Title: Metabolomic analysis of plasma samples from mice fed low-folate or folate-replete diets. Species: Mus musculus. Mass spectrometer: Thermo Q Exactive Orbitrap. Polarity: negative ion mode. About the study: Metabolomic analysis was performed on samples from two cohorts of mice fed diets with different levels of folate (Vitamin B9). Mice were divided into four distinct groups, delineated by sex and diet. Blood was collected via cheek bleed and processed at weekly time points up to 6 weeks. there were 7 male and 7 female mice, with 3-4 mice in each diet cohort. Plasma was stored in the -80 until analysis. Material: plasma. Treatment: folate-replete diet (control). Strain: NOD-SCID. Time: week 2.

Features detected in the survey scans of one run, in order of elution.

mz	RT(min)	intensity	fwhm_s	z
160.062	5.61	3.6e5	21	-
258.922	5.61	2.9e5	200	-
283.164	5.61	1.8e5	20	-
232.925	5.61	1.8e5	41	-
188.062	5.61	1.3e5	13	-
191.020	5.61	9.5e4	64	-
207.078	5.61	7.2e4	11	-
229.072	5.61	4.3e4	34	-
317.052	5.63	2.1e5	21	1
304.053	5.63	1.9e5	19	-
466.309	5.63	7.9e4	7	-
280.904	5.63	5.7e4	39	-
103.015	5.65	3.0e5	10	-
225.796	5.65	2.7e5	33	-
130.082	5.65	2.6e5	10	-
258.079	5.65	1.1e5	13	-
161.046	5.65	9.4e4	6	-
144.046	5.65	7.3e4	13	-
130.092	5.67	2.2e5	12	-
205.868	5.67	6.2e4	20	-
231.049	5.69	2.9e5	12	-
125.900	5.69	2.3e5	16	-
347.957	5.69	2.3e5	14	-
116.935	5.69	2.1e5	342	-
294.766	5.69	1.0e5	34	-
180.034	5.69	9.9e4	57	-
174.988	5.69	7.0e4	9	-
89.033	5.71	3.1e5	14	-
336.899	5.71	2.9e5	15	-
290.983	5.71	2.3e5	16	-
186.037	5.71	1.6e5	12	-
231.069	5.71	1.4e5	17	-
237.006	5.71	1.2e5	10	-
444.942	5.71	1.0e5	13	-
221.801	5.73	4.1e5	22	-
212.835	5.73	3.7e5	21	-
187.031	5.73	3.4e5	13	-
192.002	5.73	3.3e5	20	-
136.101	5.73	2.4e5	16	-
172.019	5.73	1.1e5	18	-
298.990	5.73	1.0e5	17	-
174.041	5.73	1.0e5	16	-
261.079	5.75	4.3e5	18	-
289.986	5.75	3.7e5	18	-
89.034	5.75	3.7e5	16	-
187.110	5.75	3.1e5	15	-
177.958	5.75	2.1e5	7	-
239.141	5.75	1.9e5	392	-
260.083	5.75	1.2e5	12	-
89.015	5.77	4.2e5	10	-
226.969	5.77	1.9e5	14	-
131.085	5.77	1.5e5	16	-
861.557	5.77	1.0e5	64	-
71.014	5.79	3.0e5	16	-
186.974	5.79	3.0e5	14	-
133.032	5.79	1.6e5	18	-
216.831	5.81	1.8e5	23	-
128.997	5.81	1.4e5	154	-
117.056	5.81	1.1e5	9	-
300.113	5.81	9.1e4	15	-
122.968	5.81	7.1e4	13	-
114.024	5.83	3.8e5	18	-
169.099	5.83	2.9e5	134	-
925.716	5.83	1.3e5	18	-
154.088	5.83	8.5e4	9	-
89.030	5.84	3.1e5	18	-
827.075	5.84	2.2e5	55	-
89.042	5.84	1.8e5	13	-
211.009	5.84	1.3e5	21	-
365.968	5.84	1.1e5	21	-
301.057	5.84	8.6e4	22	-
91.031	5.86	1.3e5	18	-
186.972	5.86	8.1e4	9	-
294.180	5.88	9.5e4	7	-
187.072	5.88	8.8e4	10	-
200.062	5.90	2.2e5	16	-
168.051	5.90	1.9e5	368	-
849.610	5.90	1.3e5	15	-
206.047	5.90	1.1e5	68	-
73.030	5.92	2.5e5	17	-
763.567	5.92	9.6e4	53	-
143.072	5.92	7.4e4	35	-
869.579	5.92	6.2e4	15	-
250.146	5.92	5.5e4	46	-
100.986	5.94	1.1e5	22	-
109.041	5.94	9.3e4	52	-
146.025	5.94	6.1e4	160	-
295.229	5.94	4.6e4	49	-
213.187	5.94	4.3e4	25	-
247.064	5.96	9.8e4	12	-
220.937	5.96	5.4e4	20	-
81.046	5.96	3.9e4	56	-
205.833	5.98	3.0e5	38	-
873.612	5.98	7.0e4	62	-
200.105	5.98	6.4e4	14	-
324.074	5.98	5.3e4	15	-
269.213	5.98	4.6e4	21	-
111.045	5.98	3.7e4	8	-
197.959	6.00	4.3e4	48	-
203.835	6.02	3.1e5	37	-
146.966	6.02	2.0e5	9	-
127.040	6.02	3.5e4	22	-
764.570	6.02	3.4e4	45	-
128.036	6.04	3.9e5	16	-
235.954	6.04	2.5e5	14	-
313.932	6.04	1.3e5	14	-
150.921	6.04	8.9e4	14	-
273.077	6.04	8.7e4	12	-
444.200	6.04	8.2e4	9	-
161.885	6.04	7.9e4	12	-
203.869	6.04	6.1e4	93	-
152.920	6.04	5.4e4	14	-
215.067	6.04	5.0e4	20	-
263.078	6.06	1.4e5	18	-
159.887	6.06	1.3e5	12	-
671.469	6.06	4.4e4	67	-
284.268	6.08	7.5e4	145	-
619.304	6.08	5.7e4	23	-
130.050	6.08	4.1e4	11	-
130.082	6.10	1.5e5	11	-
235.040	6.10	6.0e4	18	-
269.126	6.10	4.5e4	14	-
155.072	6.10	4.4e4	21	-
83.025	6.10	3.4e4	26	-
152.003	6.12	3.2e5	15	-
207.831	6.12	1.1e5	42	-
132.092	6.12	8.5e4	23	-
116.960	6.12	3.8e4	16	-
377.143	6.12	3.6e4	8	-
136.101	6.14	1.5e5	15	-
130.092	6.14	1.4e5	9	-
330.070	6.14	1.2e5	16	-
178.073	6.14	9.1e4	14	-
282.099	6.14	4.0e4	20	-
219.078	6.14	3.8e4	13	-
235.122	6.14	3.5e4	28	-
130.093	6.16	1.5e5	18	-
304.053	6.16	9.1e4	9	-
122.073	6.16	7.7e4	13	-
181.037	6.16	7.0e4	16	-
130.094	6.16	6.1e4	13	-
130.126	6.16	5.9e4	14	-
183.103	6.16	5.1e4	161	-
219.172	6.16	3.5e4	21	-
328.156	6.16	3.4e4	8	-
269.249	6.16	3.4e4	19	-
289.056	6.17	3.5e5	14	1
478.162	6.17	1.5e5	15	1
130.083	6.17	1.4e5	14	-
239.060	6.17	9.2e4	32	-
347.147	6.17	6.2e4	25	-
130.048	6.17	5.9e4	13	-
170.119	6.17	5.0e4	159	-
305.030	6.17	4.6e4	14	-
167.054	6.17	4.3e4	18	-
173.010	6.19	1.8e5	16	-
116.036	6.19	1.3e5	16	-
130.084	6.19	1.3e5	11	-
268.071	6.19	1.0e5	14	-
535.155	6.19	1.0e5	14	-
406.136	6.19	8.8e4	12	-
557.139	6.19	7.9e4	11	-
543.141	6.19	7.6e4	15	1
130.081	6.19	7.1e4	7	-
365.092	6.19	6.7e4	14	-
329.049	6.19	6.2e4	14	-
157.013	6.19	6.0e4	14	-
448.029	6.19	5.1e4	19	-
351.057	6.19	4.2e4	12	-
155.947	6.19	4.2e4	21	-
241.218	6.19	4.0e4	59	-
456.118	6.19	3.6e4	15	-
116.072	6.21	2.5e5	15	-
449.026	6.21	1.7e5	19	-
230.115	6.21	1.3e5	18	-
169.018	6.21	1.2e5	12	-
168.082	6.21	8.8e4	168	-
833.524	6.21	4.5e4	13	-
125.900	6.23	2.4e5	32	-
206.972	6.23	7.5e4	13	-
154.063	6.23	7.4e4	20	-
231.099	6.23	4.8e4	18	-
89.047	6.23	4.5e4	27	-
130.128	6.23	4.4e4	18	-
225.089	6.25	7.0e4	18	-
342.136	6.25	5.3e4	42	-
213.114	6.25	4.6e4	26	-
208.099	6.25	3.6e4	15	-
243.136	6.25	3.6e4	22	-
134.049	6.27	4.0e5	5	-
217.084	6.27	1.4e5	18	-
217.053	6.27	9.4e4	12	-
133.087	6.27	4.6e4	170	-
144.111	6.27	4.1e4	46	-
190.010	6.27	3.6e4	18	-
161.046	6.29	1.8e5	46	-
227.202	6.29	1.2e5	65	-
320.163	6.29	7.5e4	11	-
211.098	6.29	5.4e4	30	-
318.998	6.29	4.8e4	11	-
